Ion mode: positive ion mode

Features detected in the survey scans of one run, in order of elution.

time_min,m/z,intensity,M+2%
2.81,250.608,5.4e3,-
2.82,578.305,2.4e4,-
2.82,433.982,1.3e4,-
2.82,429.736,5.3e3,-
2.82,469.255,4.4e3,-
2.82,590.954,4.2e3,-
2.82,443.471,4.1e3,-
2.82,772.416,3.9e3,-
2.82,434.229,1.1e4,-
2.82,198.059,9.3e3,-
2.82,156.043,9.1e3,-
2.82,429.482,5.7e3,-
2.82,257.979,4.8e3,-
2.83,521.781,1.3e4,-
2.83,434.237,1.2e4,-
2.83,476.306,2.0e4,-
2.83,481.263,1.3e4,-
2.84,457.121,3.1e4,-
2.84,498.947,2.2e4,-
2.84,511.593,5.8e3,-
2.84,552.478,5.7e3,-
2.84,682.357,4.8e3,-
2.84,538.250,4.2e3,-
2.84,126.994,4.1e3,-
2.84,747.914,9.6e3,-
2.84,452.248,4.1e3,-
2.85,451.991,9.2e3,-
2.85,601.984,8.0e3,-
2.85,451.741,7.8e3,-
2.85,645.317,4.8e3,-
2.86,400.182,5.0e3,-
2.86,565.605,2.4e4,-
2.86,554.265,1.7e4,-
2.86,730.077,4.5e3,-
2.86,538.529,4.5e3,-
2.86,199.188,4.5e3,-
2.87,500.190,6.5e3,-
2.87,594.612,5.8e3,-
2.87,479.236,5.5e3,-
2.87,333.798,5.1e3,-
2.87,629.848,5.0e3,-
2.87,454.245,4.1e3,-
2.87,402.686,3.5e4,-
2.87,402.940,3.2e4,-
2.87,536.583,2.6e4,-
2.87,470.255,9.7e3,-
2.87,501.604,8.3e3,-
2.87,804.368,8.2e3,-
2.87,549.231,7.0e3,-
2.87,539.786,6.1e3,-
2.87,478.986,5.5e3,-
2.87,442.557,5.2e3,-
2.87,961.427,4.5e3,-
2.87,552.784,4.2e3,-
2.88,785.393,3.5e4,-
2.88,474.908,3.2e4,-
2.88,625.666,1.9e4,-
2.88,892.418,8.2e3,-
2.88,322.351,7.3e3,-
2.88,892.556,6.4e3,-
2.88,796.382,6.0e3,-
2.88,892.279,5.8e3,-
2.88,322.555,5.8e3,-
2.88,892.699,5.4e3,-
2.88,892.843,5.4e3,-
2.88,531.255,5.3e3,-
2.88,412.176,5.2e3,-
2.88,398.943,4.9e3,-
2.88,403.443,4.9e3,-
2.88,399.194,4.2e3,-
2.88,823.336,4.1e3,-
2.89,402.690,2.8e4,-
2.89,360.189,8.0e3,-
2.89,580.829,4.6e3,-
2.89,577.555,8.2e3,-
2.89,577.304,7.6e3,-
2.89,637.866,6.3e3,-
2.89,562.626,5.5e3,-
2.89,126.996,4.2e3,-
2.90,681.379,7.0e3,-
2.90,513.598,7.2e3,-
2.90,542.938,5.6e3,-
2.90,703.364,4.0e3,-
2.91,520.331,1.3e4,-
2.91,407.458,1.1e4,-
2.91,462.742,1.0e4,-
2.91,525.278,8.8e3,-
2.91,407.709,8.7e3,-
2.91,279.096,7.6e3,-
2.91,445.261,5.1e3,-
2.91,445.008,4.4e3,-
2.91,224.075,6.0e3,-
2.91,583.543,4.7e3,-
2.92,227.059,2.8e4,-
2.92,612.506,4.2e3,-
2.92,627.680,6.1e3,-
2.93,471.259,2.0e4,-
2.93,572.814,1.6e4,-
2.93,471.009,1.5e4,-
2.93,583.796,9.3e3,-
2.93,331.650,7.2e3,-
2.93,591.788,6.5e3,-
2.93,471.760,5.5e3,-
2.93,395.197,4.5e3,-
2.93,564.318,2.1e4,-
2.93,631.376,7.6e3,-
2.93,483.759,6.0e3,-
2.93,304.212,5.1e3,-
2.93,389.194,4.3e3,-
2.94,532.619,1.6e4,-
2.94,515.956,8.9e3,-
2.94,156.044,8.3e3,-
2.94,465.236,4.5e3,-
2.95,434.219,1.2e4,-
2.95,345.899,1.1e4,-
2.95,578.284,6.1e3,-
2.95,610.843,5.7e3,-
2.95,598.780,4.9e3,-
2.95,514.801,4.5e3,-
2.95,578.952,4.0e3,-
2.95,671.812,2.7e4,-
2.95,599.840,2.1e4,-
2.95,460.860,1.4e4,-
2.95,433.965,1.2e4,-
2.95,346.150,7.3e3,-
2.95,578.625,6.0e3,-
2.95,690.785,5.8e3,-
2.95,400.576,4.8e3,-
2.95,442.538,4.4e3,-
2.96,571.329,4.6e3,-
2.96,654.570,4.2e3,-
2.96,654.827,4.0e3,-
2.97,606.844,4.8e3,-
2.97,564.358,1.0e4,-
2.97,569.315,7.1e3,-
2.98,276.126,8.2e3,-
2.98,956.884,6.5e3,-
2.98,705.848,6.1e3,-
2.98,374.230,4.7e3,-
2.98,956.448,4.3e3,-
2.98,957.032,4.2e3,-
2.98,837.276,3.9e3,-
2.99,612.311,2.3e4,-
2.99,611.969,1.8e4,-
2.99,612.636,1.1e4,-
2.99,459.982,1.0e4,-
2.99,405.525,8.7e3,-
2.99,452.882,7.0e3,-
2.99,468.968,6.1e3,-
2.99,468.718,5.5e3,-
2.99,956.594,5.4e3,-
2.99,957.021,4.5e3,-
3.00,437.253,1.4e4,-
3.00,436.756,1.5e4,-
3.00,183.186,9.4e3,-
3.00,176.554,5.2e3,-
3.00,654.864,4.5e3,-
3.01,616.658,4.6e3,-
3.01,342.238,4.4e3,-
3.01,279.092,8.1e3,-
3.01,218.977,4.1e3,-
3.02,241.980,3.3e4,-
3.02,198.940,2.0e4,-
3.02,188.921,1.5e4,-
3.02,318.877,1.4e4,-
3.02,231.908,1.1e4,-
3.02,101.950,9.3e3,-
3.02,120.081,9.0e3,-
3.02,280.094,4.9e3,-
3.02,229.145,4.5e3,-
3.02,216.951,4.1e3,-
3.02,508.025,5.5e3,-
3.02,151.035,5.5e3,-
3.02,541.282,5.2e3,-
3.02,257.975,4.8e3,-
3.03,199.190,4.4e3,-
3.03,783.854,1.3e4,-
3.03,608.383,7.1e3,-
3.03,535.555,6.8e3,-
3.03,548.270,4.6e3,-
3.04,553.951,1.7e4,-
3.04,179.063,4.8e3,-
3.04,830.415,4.3e3,-
3.04,274.137,8.9e3,-
3.05,930.295,8.1e3,-
3.05,930.011,6.8e3,-
3.05,646.846,5.9e3,-
3.05,930.437,7.8e3,-
3.05,532.921,7.6e3,-
3.05,930.150,7.6e3,-
3.05,930.577,6.2e3,-
3.05,647.338,4.6e3,-
3.05,457.264,4.4e3,-
3.05,457.005,3.9e3,-
3.06,779.894,1.0e4,-
3.06,400.192,7.6e3,-
3.06,399.939,6.6e3,-
3.06,360.211,5.3e3,-
3.06,645.077,4.1e3,-
3.06,540.039,7.4e3,-
